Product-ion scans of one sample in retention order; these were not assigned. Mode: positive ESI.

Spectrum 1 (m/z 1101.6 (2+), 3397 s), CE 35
mz:1683.1 ab:18
mz:1399.5 ab:26
mz:1292.2 ab:24
mz:1285.3 ab:16
mz:1279.7 ab:23
mz:1237.8 ab:100
mz:1082.8 ab:18
mz:1055.6 ab:26
mz:1031.5 ab:17
mz:987.0 ab:20
mz:982.1 ab:18
mz:980.6 ab:20
mz:965.4 ab:32
mz:599.3 ab:20

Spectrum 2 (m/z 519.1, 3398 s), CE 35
mz:503.0 ab:30
mz:502.2 ab:13
mz:501.2 ab:100
mz:500.2 ab:32
mz:499.0 ab:12
mz:482.9 ab:15
mz:478.0 ab:24
mz:472.7 ab:17
mz:460.1 ab:13
mz:459.2 ab:20
mz:425.2 ab:15
mz:424.3 ab:12
mz:405.1 ab:19
mz:281.2 ab:45

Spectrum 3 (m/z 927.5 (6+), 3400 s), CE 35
mz:1234.2 ab:37
mz:1201.5 ab:100
mz:1197.2 ab:49
mz:1033.8 ab:87
mz:974.6 ab:87
mz:909.6 ab:77
mz:904.4 ab:39
mz:900.2 ab:59
mz:876.7 ab:42
mz:868.0 ab:57
mz:853.8 ab:37
mz:836.5 ab:39
mz:813.0 ab:48
mz:787.2 ab:39

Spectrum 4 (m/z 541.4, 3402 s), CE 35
mz:524.2 ab:23
mz:522.9 ab:100
mz:521.2 ab:12
mz:497.3 ab:14
mz:494.9 ab:11
mz:481.9 ab:36
mz:448.2 ab:15
mz:447.1 ab:32
mz:426.9 ab:19
mz:349.0 ab:29
mz:291.0 ab:51
mz:233.2 ab:63
mz:232.6 ab:25
mz:175.1 ab:54

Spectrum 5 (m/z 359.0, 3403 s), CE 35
mz:358.7 ab:13
mz:343.1 ab:10
mz:342.2 ab:4
mz:341.0 ab:100
mz:338.9 ab:3
mz:327.1 ab:13
mz:318.0 ab:3
mz:288.0 ab:3
mz:286.9 ab:3
mz:270.9 ab:8
mz:270.0 ab:25
mz:269.0 ab:15
mz:268.0 ab:6
mz:267.1 ab:3

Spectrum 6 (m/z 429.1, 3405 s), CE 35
mz:411.2 ab:4
mz:410.5 ab:2
mz:358.6 ab:14
mz:341.1 ab:100
mz:319.0 ab:5

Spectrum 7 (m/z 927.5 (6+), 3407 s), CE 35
mz:1201.0 ab:87
mz:1157.6 ab:81
mz:1129.5 ab:59
mz:1090.8 ab:100
mz:1008.8 ab:77
mz:996.7 ab:71
mz:969.0 ab:66
mz:914.0 ab:56
mz:912.8 ab:57
mz:909.4 ab:72
mz:908.7 ab:68
mz:904.3 ab:53
mz:900.1 ab:64
mz:601.3 ab:58

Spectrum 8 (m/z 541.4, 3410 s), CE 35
mz:523.8 ab:15
mz:523.0 ab:54
mz:505.1 ab:12
mz:497.2 ab:12
mz:483.3 ab:22
mz:482.1 ab:12
mz:481.3 ab:15
mz:407.1 ab:17
mz:367.2 ab:12
mz:349.0 ab:37
mz:291.1 ab:42
mz:290.5 ab:18
mz:233.0 ab:100
mz:175.0 ab:65

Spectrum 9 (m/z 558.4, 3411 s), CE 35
mz:541.2 ab:100
mz:540.1 ab:8
mz:443.9 ab:2
mz:406.9 ab:3
mz:349.1 ab:3
mz:348.4 ab:3
mz:291.0 ab:9
mz:233.1 ab:7
mz:175.1 ab:4

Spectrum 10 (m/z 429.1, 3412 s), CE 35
mz:411.2 ab:5
mz:410.5 ab:2
mz:358.5 ab:11
mz:341.1 ab:100
mz:319.0 ab:5

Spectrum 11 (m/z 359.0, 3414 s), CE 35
mz:359.1 ab:6
mz:343.1 ab:6
mz:342.1 ab:4
mz:341.1 ab:100
mz:339.5 ab:6
mz:327.0 ab:9
mz:323.3 ab:4
mz:317.9 ab:4
mz:314.9 ab:3
mz:288.0 ab:4
mz:271.1 ab:11
mz:270.0 ab:20
mz:269.1 ab:8
mz:268.3 ab:8

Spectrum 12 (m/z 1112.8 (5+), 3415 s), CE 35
mz:1437.4 ab:55
mz:1300.9 ab:36
mz:1281.6 ab:72
mz:1253.5 ab:37
mz:1225.0 ab:100
mz:1201.7 ab:44
mz:1129.5 ab:37
mz:1083.6 ab:36
mz:1079.4 ab:34
mz:1068.4 ab:40
mz:1053.3 ab:64
mz:1000.2 ab:38
mz:959.4 ab:50
mz:779.5 ab:43

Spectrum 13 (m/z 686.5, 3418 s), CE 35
mz:668.5 ab:100
mz:511.4 ab:3

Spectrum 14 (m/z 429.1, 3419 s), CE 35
mz:411.1 ab:4
mz:358.8 ab:8
mz:358.1 ab:3
mz:357.4 ab:3
mz:341.0 ab:100
mz:319.1 ab:6

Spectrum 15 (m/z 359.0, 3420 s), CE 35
mz:358.8 ab:5
mz:343.1 ab:6
mz:342.1 ab:3
mz:341.1 ab:100
mz:340.4 ab:13
mz:330.2 ab:2
mz:327.1 ab:4
mz:318.0 ab:3
mz:315.3 ab:3
mz:287.0 ab:5
mz:286.0 ab:2
mz:271.1 ab:11
mz:270.0 ab:18
mz:268.8 ab:18

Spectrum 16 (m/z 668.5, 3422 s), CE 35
mz:651.4 ab:5
mz:650.6 ab:100
mz:649.9 ab:13
mz:626.2 ab:5
mz:609.0 ab:8
mz:566.4 ab:5
mz:554.2 ab:9
mz:493.4 ab:12
mz:485.3 ab:57
mz:467.4 ab:51
mz:414.4 ab:9
mz:396.3 ab:20
mz:368.3 ab:52
mz:229.1 ab:7

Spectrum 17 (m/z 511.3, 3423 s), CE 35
mz:502.1 ab:7
mz:494.2 ab:10
mz:493.2 ab:100
mz:492.0 ab:9
mz:490.8 ab:7
mz:483.3 ab:25
mz:465.2 ab:7
mz:452.1 ab:14
mz:440.2 ab:6
mz:418.2 ab:6
mz:417.2 ab:8
mz:396.9 ab:23
mz:300.4 ab:13
mz:211.3 ab:7

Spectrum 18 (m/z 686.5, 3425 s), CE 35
mz:668.5 ab:100
mz:640.1 ab:2
mz:627.1 ab:4
mz:572.2 ab:2
mz:511.4 ab:5
mz:503.4 ab:2

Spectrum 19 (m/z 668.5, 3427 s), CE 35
mz:650.7 ab:100
mz:650.0 ab:56
mz:648.1 ab:9
mz:637.0 ab:11
mz:632.1 ab:14
mz:622.4 ab:17
mz:610.2 ab:11
mz:609.1 ab:20
mz:574.1 ab:12
mz:493.5 ab:15
mz:485.5 ab:44
mz:467.5 ab:27
mz:396.6 ab:15
mz:368.3 ab:35

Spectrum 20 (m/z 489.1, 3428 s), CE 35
mz:471.2 ab:20
mz:470.3 ab:12
mz:469.3 ab:7
mz:453.2 ab:4
mz:452.0 ab:3
mz:450.9 ab:3
mz:445.1 ab:3
mz:430.2 ab:5
mz:429.2 ab:4
mz:401.0 ab:100
mz:395.1 ab:3
mz:392.4 ab:2
mz:375.1 ab:6
mz:353.2 ab:4

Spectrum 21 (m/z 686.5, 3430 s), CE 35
mz:668.5 ab:100
mz:665.9 ab:3
mz:648.0 ab:2
mz:627.1 ab:5
mz:572.2 ab:5
mz:550.3 ab:4
mz:511.3 ab:4
mz:503.4 ab:2
mz:404.4 ab:2

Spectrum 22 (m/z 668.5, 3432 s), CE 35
mz:651.3 ab:20
mz:650.6 ab:100
mz:649.9 ab:27
mz:632.2 ab:21
mz:624.0 ab:14
mz:609.0 ab:22
mz:606.7 ab:14
mz:589.1 ab:11
mz:554.1 ab:19
mz:485.5 ab:41
mz:467.3 ab:36
mz:386.2 ab:12
mz:368.3 ab:27
mz:229.4 ab:14

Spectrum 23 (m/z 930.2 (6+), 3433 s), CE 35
mz:1192.6 ab:43
mz:1183.6 ab:37
mz:1110.7 ab:43
mz:1067.3 ab:53
mz:960.4 ab:63
mz:921.3 ab:34
mz:912.5 ab:47
mz:911.6 ab:100
mz:903.2 ab:41
mz:901.8 ab:40
mz:869.7 ab:36
mz:791.2 ab:44
mz:706.8 ab:42
mz:379.7 ab:33

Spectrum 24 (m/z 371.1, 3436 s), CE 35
mz:355.1 ab:100
mz:353.2 ab:22
mz:352.3 ab:8
mz:343.0 ab:2
mz:335.2 ab:5
mz:311.1 ab:2
mz:283.0 ab:4
mz:282.1 ab:5
mz:259.2 ab:2
mz:258.4 ab:2
mz:147.0 ab:6
mz:129.1 ab:4

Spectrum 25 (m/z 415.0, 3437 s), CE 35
mz:399.1 ab:5
mz:397.1 ab:11
mz:396.3 ab:7
mz:374.0 ab:3
mz:344.8 ab:13
mz:327.0 ab:100

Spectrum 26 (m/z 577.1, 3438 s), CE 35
mz:559.2 ab:100
mz:558.5 ab:33
mz:540.6 ab:17
mz:533.2 ab:20
mz:518.1 ab:17
mz:489.1 ab:27
mz:487.5 ab:39
mz:483.0 ab:18
mz:462.7 ab:20
mz:429.3 ab:24
mz:415.0 ab:38
mz:371.3 ab:28
mz:355.2 ab:56
mz:281.1 ab:41

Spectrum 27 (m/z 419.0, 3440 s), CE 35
mz:402.9 ab:44
mz:401.2 ab:100
mz:400.3 ab:35
mz:398.1 ab:8
mz:382.9 ab:12
mz:376.9 ab:7
mz:359.3 ab:6
mz:331.1 ab:13
mz:330.0 ab:47
mz:329.1 ab:25
mz:328.2 ab:10
mz:325.0 ab:17
mz:305.0 ab:7
mz:268.3 ab:6

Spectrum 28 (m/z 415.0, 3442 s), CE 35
mz:399.0 ab:4
mz:397.0 ab:8
mz:396.1 ab:7
mz:357.3 ab:2
mz:344.7 ab:11
mz:327.0 ab:100

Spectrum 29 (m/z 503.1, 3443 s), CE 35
mz:485.3 ab:17
mz:484.3 ab:10
mz:483.1 ab:3
mz:482.3 ab:2
mz:466.5 ab:4
mz:461.9 ab:5
mz:444.1 ab:4
mz:415.1 ab:26
mz:341.1 ab:13
mz:298.7 ab:13
mz:281.0 ab:100
mz:265.0 ab:5
mz:248.8 ab:3
mz:221.2 ab:9

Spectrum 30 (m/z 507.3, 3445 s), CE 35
mz:491.0 ab:17
mz:490.0 ab:21
mz:489.1 ab:71
mz:488.4 ab:36
mz:487.2 ab:14
mz:466.0 ab:11
mz:463.3 ab:13
mz:451.4 ab:100
mz:450.2 ab:31
mz:448.1 ab:15
mz:412.9 ab:12
mz:392.6 ab:13
mz:285.1 ab:21
mz:255.1 ab:70

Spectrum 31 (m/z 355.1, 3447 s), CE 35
mz:339.1 ab:4
mz:337.2 ab:2
mz:336.4 ab:2
mz:285.1 ab:14
mz:284.4 ab:3
mz:267.0 ab:100

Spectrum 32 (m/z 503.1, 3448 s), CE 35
mz:485.3 ab:20
mz:484.5 ab:9
mz:467.1 ab:5
mz:462.1 ab:3
mz:459.4 ab:3
mz:415.1 ab:26
mz:409.0 ab:2
mz:389.1 ab:3
mz:341.2 ab:14
mz:299.1 ab:5
mz:298.2 ab:8
mz:281.1 ab:100
mz:265.1 ab:3
mz:221.0 ab:8

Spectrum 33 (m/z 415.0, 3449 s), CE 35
mz:399.2 ab:5
mz:397.1 ab:9
mz:396.2 ab:5
mz:371.2 ab:2
mz:344.7 ab:16
mz:327.0 ab:100

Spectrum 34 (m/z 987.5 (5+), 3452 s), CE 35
mz:1243.6 ab:20
mz:1242.9 ab:100
mz:1203.2 ab:22
mz:1116.4 ab:18
mz:1080.3 ab:50
mz:1074.4 ab:23
mz:1013.8 ab:30
mz:969.3 ab:23
mz:968.3 ab:31
mz:967.5 ab:17
mz:956.3 ab:15
mz:933.1 ab:17
mz:932.3 ab:55
mz:910.9 ab:15

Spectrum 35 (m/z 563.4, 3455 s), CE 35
mz:545.1 ab:100
mz:543.0 ab:19
mz:505.3 ab:86
mz:487.4 ab:65
mz:475.1 ab:74
mz:449.3 ab:25
mz:447.4 ab:24
mz:445.5 ab:19
mz:429.3 ab:57
mz:401.2 ab:20
mz:371.4 ab:33
mz:331.2 ab:22
mz:329.3 ab:21
mz:273.3 ab:25

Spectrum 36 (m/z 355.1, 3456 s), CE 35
mz:339.2 ab:3
mz:337.1 ab:3
mz:285.0 ab:17
mz:267.0 ab:100

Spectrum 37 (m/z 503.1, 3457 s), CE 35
mz:493.4 ab:3
mz:486.1 ab:3
mz:485.3 ab:13
mz:484.7 ab:6
mz:466.8 ab:2
mz:459.2 ab:2
mz:415.1 ab:26
mz:395.2 ab:2
mz:341.2 ab:11
mz:298.8 ab:7
mz:281.1 ab:100
mz:265.0 ab:4
mz:221.1 ab:6

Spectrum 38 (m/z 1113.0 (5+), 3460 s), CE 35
mz:1438.8 ab:21
mz:1437.7 ab:26
mz:1282.3 ab:32
mz:1267.6 ab:24
mz:1266.2 ab:25
mz:1259.1 ab:27
mz:1254.0 ab:23
mz:1225.3 ab:100
mz:1202.3 ab:21
mz:1201.6 ab:32
mz:1196.2 ab:48
mz:1053.4 ab:37
mz:1045.7 ab:32
mz:959.1 ab:24

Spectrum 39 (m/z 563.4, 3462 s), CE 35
mz:546.0 ab:15
mz:545.1 ab:60
mz:506.5 ab:16
mz:505.4 ab:100
mz:487.5 ab:39
mz:474.9 ab:33
mz:445.4 ab:10
mz:429.3 ab:35
mz:401.0 ab:12
mz:389.3 ab:13
mz:371.4 ab:22
mz:331.3 ab:14
mz:313.2 ab:15
mz:273.1 ab:10

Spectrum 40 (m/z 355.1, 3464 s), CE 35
mz:339.2 ab:4
mz:337.2 ab:3
mz:336.3 ab:2
mz:285.1 ab:17
mz:284.5 ab:2
mz:269.1 ab:2
mz:267.0 ab:100

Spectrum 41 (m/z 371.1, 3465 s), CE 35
mz:355.1 ab:100
mz:353.2 ab:19
mz:352.4 ab:5
mz:335.2 ab:6
mz:330.2 ab:2
mz:283.1 ab:3
mz:282.1 ab:6
mz:259.2 ab:4
mz:240.6 ab:2
mz:227.1 ab:3
mz:147.0 ab:4
mz:129.0 ab:5

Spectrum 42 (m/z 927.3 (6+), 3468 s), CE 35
mz:1297.0 ab:59
mz:1201.5 ab:100
mz:1197.0 ab:27
mz:1144.7 ab:39
mz:1138.3 ab:39
mz:991.0 ab:26
mz:968.3 ab:28
mz:911.3 ab:40
mz:909.1 ab:45
mz:904.0 ab:45
mz:882.3 ab:42
mz:854.4 ab:43
mz:780.7 ab:27
mz:758.8 ab:30

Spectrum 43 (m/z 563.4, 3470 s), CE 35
mz:545.3 ab:43
mz:506.5 ab:26
mz:505.4 ab:100
mz:487.5 ab:76
mz:475.2 ab:28
mz:447.3 ab:20
mz:430.4 ab:20
mz:429.3 ab:54
mz:389.4 ab:30
mz:387.2 ab:28
mz:371.4 ab:49
mz:331.1 ab:46
mz:329.2 ab:18
mz:273.3 ab:20

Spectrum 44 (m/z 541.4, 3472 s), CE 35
mz:524.2 ab:55
mz:523.2 ab:95
mz:522.3 ab:29
mz:521.1 ab:32
mz:505.1 ab:45
mz:496.3 ab:21
mz:483.2 ab:30
mz:427.1 ab:24
mz:356.3 ab:40
mz:349.0 ab:25
mz:291.0 ab:100
mz:233.1 ab:63
mz:230.9 ab:24
mz:175.1 ab:77

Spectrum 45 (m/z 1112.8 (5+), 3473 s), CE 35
mz:1438.1 ab:40
mz:1343.3 ab:36
mz:1307.6 ab:32
mz:1282.0 ab:73
mz:1253.6 ab:56
mz:1251.1 ab:47
mz:1249.5 ab:39
mz:1225.0 ab:100
mz:1201.6 ab:43
mz:1171.9 ab:53
mz:1171.0 ab:39
mz:1138.4 ab:37
mz:1053.3 ab:48
mz:959.4 ab:78

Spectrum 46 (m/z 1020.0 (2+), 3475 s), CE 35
mz:1446.9 ab:30
mz:1374.5 ab:25
mz:1356.9 ab:26
mz:1304.6 ab:100
mz:1002.7 ab:29
mz:1002.0 ab:54
mz:983.8 ab:47
mz:973.5 ab:28
mz:938.3 ab:49
mz:937.3 ab:53
mz:926.6 ab:28
mz:922.8 ab:29
mz:856.0 ab:34
mz:735.4 ab:39

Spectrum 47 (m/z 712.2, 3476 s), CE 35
mz:694.4 ab:13
mz:693.7 ab:10
mz:676.1 ab:3
mz:666.3 ab:3
mz:652.4 ab:3
mz:650.6 ab:3
mz:543.5 ab:26
mz:542.3 ab:100
mz:541.5 ab:11
mz:540.2 ab:4
mz:527.4 ab:8
mz:526.4 ab:33
mz:446.4 ab:7
mz:356.3 ab:4

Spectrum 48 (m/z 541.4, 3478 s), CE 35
mz:532.0 ab:18
mz:524.0 ab:25
mz:523.2 ab:100
mz:522.5 ab:59
mz:521.2 ab:18
mz:513.5 ab:20
mz:505.5 ab:20
mz:483.2 ab:18
mz:356.4 ab:31
mz:355.7 ab:19
mz:348.8 ab:25
mz:290.8 ab:34
mz:233.0 ab:68
mz:175.1 ab:52

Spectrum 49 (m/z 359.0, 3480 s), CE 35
mz:359.1 ab:5
mz:343.2 ab:7
mz:342.4 ab:10
mz:341.3 ab:100
mz:340.4 ab:28
mz:339.1 ab:4
mz:331.3 ab:5
mz:327.0 ab:9
mz:313.2 ab:5
mz:288.2 ab:6
mz:271.0 ab:7
mz:270.1 ab:23
mz:269.1 ab:19
mz:268.1 ab:6

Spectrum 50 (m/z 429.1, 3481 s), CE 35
mz:411.3 ab:5
mz:410.5 ab:6
mz:358.5 ab:11
mz:341.1 ab:100
mz:318.9 ab:3

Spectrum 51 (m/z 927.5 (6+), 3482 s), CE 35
mz:1201.4 ab:100
mz:1196.8 ab:38
mz:1179.8 ab:34
mz:1157.9 ab:43
mz:1144.6 ab:46
mz:1129.6 ab:84
mz:973.1 ab:52
mz:968.6 ab:44
mz:909.2 ab:28
mz:904.0 ab:37
mz:900.4 ab:44
mz:858.5 ab:32
mz:854.2 ab:31
mz:758.5 ab:51

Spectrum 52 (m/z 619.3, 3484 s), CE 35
mz:602.5 ab:18
mz:601.5 ab:46
mz:600.6 ab:26
mz:599.5 ab:11
mz:596.7 ab:6
mz:591.4 ab:8
mz:583.3 ab:8
mz:575.5 ab:12
mz:573.3 ab:13
mz:565.4 ab:7
mz:561.6 ab:11
mz:546.7 ab:7
mz:457.3 ab:100
mz:387.3 ab:6

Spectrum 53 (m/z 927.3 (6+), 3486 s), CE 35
mz:1201.3 ab:100
mz:1144.4 ab:65
mz:1138.2 ab:46
mz:1129.6 ab:46
mz:1110.7 ab:35
mz:991.0 ab:35
mz:958.1 ab:37
mz:910.2 ab:33
mz:909.5 ab:40
mz:908.8 ab:48
mz:903.9 ab:80
mz:858.8 ab:39
mz:836.7 ab:33
mz:758.6 ab:34

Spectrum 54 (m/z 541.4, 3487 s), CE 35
mz:524.2 ab:21
mz:523.3 ab:100
mz:522.6 ab:72
mz:505.3 ab:16
mz:497.4 ab:17
mz:470.4 ab:18
mz:469.5 ab:25
mz:447.5 ab:16
mz:407.1 ab:20
mz:356.3 ab:42
mz:348.6 ab:16
mz:291.1 ab:36
mz:233.2 ab:37
mz:175.0 ab:39

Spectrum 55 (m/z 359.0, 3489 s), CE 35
mz:343.1 ab:13
mz:342.2 ab:8
mz:341.1 ab:100
mz:340.3 ab:23
mz:331.3 ab:5
mz:330.4 ab:6
mz:327.1 ab:10
mz:315.1 ab:8
mz:303.3 ab:6
mz:297.3 ab:6
mz:271.1 ab:6
mz:270.1 ab:20
mz:269.2 ab:10
mz:256.7 ab:5

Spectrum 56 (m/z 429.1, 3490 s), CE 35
mz:411.3 ab:13
mz:410.3 ab:7
mz:393.4 ab:2
mz:387.2 ab:2
mz:385.1 ab:5
mz:370.4 ab:4
mz:358.8 ab:9
mz:358.1 ab:6
mz:341.1 ab:100
mz:319.0 ab:5

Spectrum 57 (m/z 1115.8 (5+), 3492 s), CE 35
mz:1257.1 ab:87
mz:1104.2 ab:100
mz:1099.6 ab:47
mz:1098.7 ab:92
mz:1098.0 ab:77
mz:1097.3 ab:100
mz:1089.4 ab:70
mz:1080.1 ab:83
mz:1054.4 ab:42
mz:1052.2 ab:53
mz:1049.8 ab:49
mz:966.6 ab:44
mz:965.5 ab:42
mz:844.8 ab:45

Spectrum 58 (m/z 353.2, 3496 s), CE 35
mz:336.1 ab:9
mz:335.2 ab:100
mz:329.0 ab:10
mz:325.3 ab:7
mz:317.3 ab:15
mz:312.4 ab:7
mz:311.2 ab:18
mz:307.2 ab:8
mz:297.2 ab:8
mz:283.1 ab:6
mz:282.2 ab:12
mz:279.2 ab:11
mz:271.2 ab:15
mz:243.2 ab:8

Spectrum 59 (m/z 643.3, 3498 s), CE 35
mz:634.1 ab:10
mz:625.3 ab:81
mz:624.4 ab:100
mz:623.5 ab:29
mz:598.6 ab:8
mz:581.2 ab:18
mz:580.3 ab:35
mz:579.6 ab:10
mz:569.3 ab:11
mz:539.3 ab:16
mz:525.2 ab:28
mz:507.1 ab:10
mz:385.3 ab:8
mz:281.2 ab:8

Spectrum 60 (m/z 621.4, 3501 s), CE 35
mz:603.6 ab:23
mz:563.4 ab:86
mz:545.5 ab:100
mz:505.4 ab:25
mz:503.4 ab:28
mz:487.4 ab:96
mz:447.5 ab:27
mz:445.5 ab:34
mz:429.3 ab:81
mz:389.3 ab:45
mz:387.4 ab:33
mz:371.3 ab:44
mz:331.2 ab:47
mz:273.1 ab:28

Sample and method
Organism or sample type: Homo sapiens
Instrument: Thermo LTQ XL
Material: sweat
Fraction: gel slice G
Treatment: exercise on treadmill
Method: gel loaded with 2ug_Protein
Sample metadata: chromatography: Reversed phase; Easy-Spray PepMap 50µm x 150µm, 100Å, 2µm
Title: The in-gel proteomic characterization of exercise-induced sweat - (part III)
